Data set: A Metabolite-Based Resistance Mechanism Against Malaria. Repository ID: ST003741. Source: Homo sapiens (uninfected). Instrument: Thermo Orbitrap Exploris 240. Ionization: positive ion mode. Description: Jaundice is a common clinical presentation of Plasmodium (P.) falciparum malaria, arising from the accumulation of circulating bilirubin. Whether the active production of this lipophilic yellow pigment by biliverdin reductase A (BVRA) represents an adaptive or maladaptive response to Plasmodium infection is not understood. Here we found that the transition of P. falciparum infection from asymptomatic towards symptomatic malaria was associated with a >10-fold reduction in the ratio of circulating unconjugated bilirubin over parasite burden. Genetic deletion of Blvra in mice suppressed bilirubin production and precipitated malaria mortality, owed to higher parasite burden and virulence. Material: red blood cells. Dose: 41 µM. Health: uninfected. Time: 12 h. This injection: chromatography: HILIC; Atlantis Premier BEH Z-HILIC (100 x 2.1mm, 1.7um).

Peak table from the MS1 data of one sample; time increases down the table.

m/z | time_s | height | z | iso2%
85.0758 | 1 | 4.8e5 | - | -
98.0710 | 1 | 1.3e5 | - | -
101.0707 | 1 | 7.4e4 | - | -
124.0866 | 1 | 6.8e4 | - | -
617.1785 | 3 | 7.7e4 | - | -
393.3383 | 10 | 1.2e5 | 1 | -
259.1225 | 13 | 7.1e4 | 1 | 18
663.4519 | 43 | 4.3e5 | 1 | 10
628.1932 | 43 | 2.4e5 | 1 | 30
707.4893 | 43 | 2.2e5 | - | -
721.5049 | 43 | 2.0e5 | 1 | -
702.2120 | 43 | 1.5e5 | 1 | 39
71.9401 | 43 | 7.7e4 | - | -
736.5412 | 43 | 6.0e4 | - | -
554.1747 | 44 | 2.8e5 | 1 | -
750.4049 | 44 | 1.6e5 | 1 | 51
593.4406 | 44 | 1.5e5 | - | -
571.4276 | 44 | 1.4e5 | 2 | -
681.9945 | 44 | 1.3e5 | - | -
703.5060 | 44 | 1.3e5 | - | -
725.5195 | 44 | 1.0e5 | 2 | -
645.4643 | 44 | 9.3e4 | 2 | -
371.1005 | 44 | 7.3e4 | - | -
505.3885 | 44 | 6.7e4 | - | -
448.2895 | 44 | 6.1e4 | - | -
333.2993 | 45 | 3.1e5 | 1 | -
378.3569 | 45 | 2.5e5 | - | -
659.4797 | 45 | 1.9e5 | 2 | -
615.4538 | 45 | 1.8e5 | 2 | -
364.3414 | 45 | 1.8e5 | - | -
637.4665 | 45 | 1.8e5 | 2 | -
570.4563 | 45 | 1.3e5 | - | -
557.4120 | 45 | 1.3e5 | - | -
644.4927 | 45 | 1.2e5 | - | -
623.4510 | 45 | 1.1e5 | - | -
601.4386 | 45 | 1.0e5 | - | -
535.3990 | 45 | 1.0e5 | - | -
747.5325 | 45 | 1.0e5 | 2 | -
579.4248 | 45 | 1.0e5 | 2 | -
614.4823 | 45 | 9.9e4 | 1 | -
667.4775 | 45 | 9.5e4 | 2 | -
688.5186 | 45 | 9.0e4 | - | -
513.3859 | 45 | 8.2e4 | - | -
439.3815 | 45 | 8.0e4 | - | -
502.3152 | 45 | 7.2e4 | - | -
769.5453 | 45 | 7.1e4 | 2 | -
732.5453 | 45 | 6.6e4 | - | -
620.4350 | 45 | 6.3e4 | - | -
507.3678 | 45 | 6.1e4 | - | -
463.3421 | 45 | 5.9e4 | - | -
377.3254 | 45 | 5.8e4 | - | -
336.3102 | 46 | 4.0e5 | 1 | -
394.3520 | 46 | 3.4e5 | 1 | -
424.3625 | 46 | 3.3e5 | 1 | -
380.3362 | 46 | 3.1e5 | 1 | -
504.2749 | 46 | 2.9e5 | 1 | -
468.3882 | 46 | 2.7e5 | 1 | -
556.4404 | 46 | 2.0e5 | 1 | -
512.4144 | 46 | 1.8e5 | 1 | -
308.2788 | 46 | 1.8e5 | - | -
319.2836 | 46 | 1.6e5 | - | -
600.4667 | 46 | 1.5e5 | - | -
549.4146 | 46 | 1.2e5 | 2 | -
540.4457 | 46 | 1.1e5 | 1 | -
322.2946 | 46 | 9.3e4 | - | -
301.1541 | 46 | 8.6e4 | - | -
527.4015 | 46 | 8.1e4 | - | -
658.5081 | 46 | 7.8e4 | - | -
584.4720 | 46 | 7.4e4 | - | -
366.3205 | 46 | 7.0e4 | - | -
291.2524 | 46 | 6.8e4 | - | -
298.2734 | 46 | 6.5e4 | - | -
305.2680 | 46 | 6.5e4 | - | -
267.1715 | 46 | 6.3e4 | - | -
296.2577 | 46 | 6.1e4 | - | -
358.2945 | 46 | 5.9e4 | - | -
441.2067 | 47 | 3.9e5 | 1 | -
457.2373 | 47 | 3.9e5 | - | -
119.0832 | 47 | 3.7e5 | - | -
846.4401 | 47 | 3.6e5 | 1 | -
119.0852 | 47 | 3.5e5 | - | -
446.2526 | 47 | 3.3e5 | 1 | -
499.2596 | 47 | 2.8e5 | 1 | -
500.3782 | 47 | 2.7e5 | 1 | -
514.3148 | 47 | 2.5e5 | 1 | -
485.2442 | 47 | 2.2e5 | - | -
397.1999 | 47 | 2.2e5 | 1 | -
135.0777 | 47 | 1.7e5 | - | -
135.0800 | 47 | 1.5e5 | - | -
208.0963 | 47 | 1.5e5 | - | -
544.3621 | 47 | 1.5e5 | - | -
558.4199 | 47 | 1.1e5 | - | -
476.2436 | 47 | 1.1e5 | - | -
593.9425 | 47 | 1.1e5 | - | -
322.2581 | 47 | 1.1e5 | - | -
440.2105 | 47 | 1.0e5 | - | -
498.2635 | 47 | 1.0e5 | - | -
352.3051 | 47 | 1.0e5 | - | -
274.1460 | 47 | 8.6e4 | - | -
222.1484 | 47 | 8.3e4 | - | -
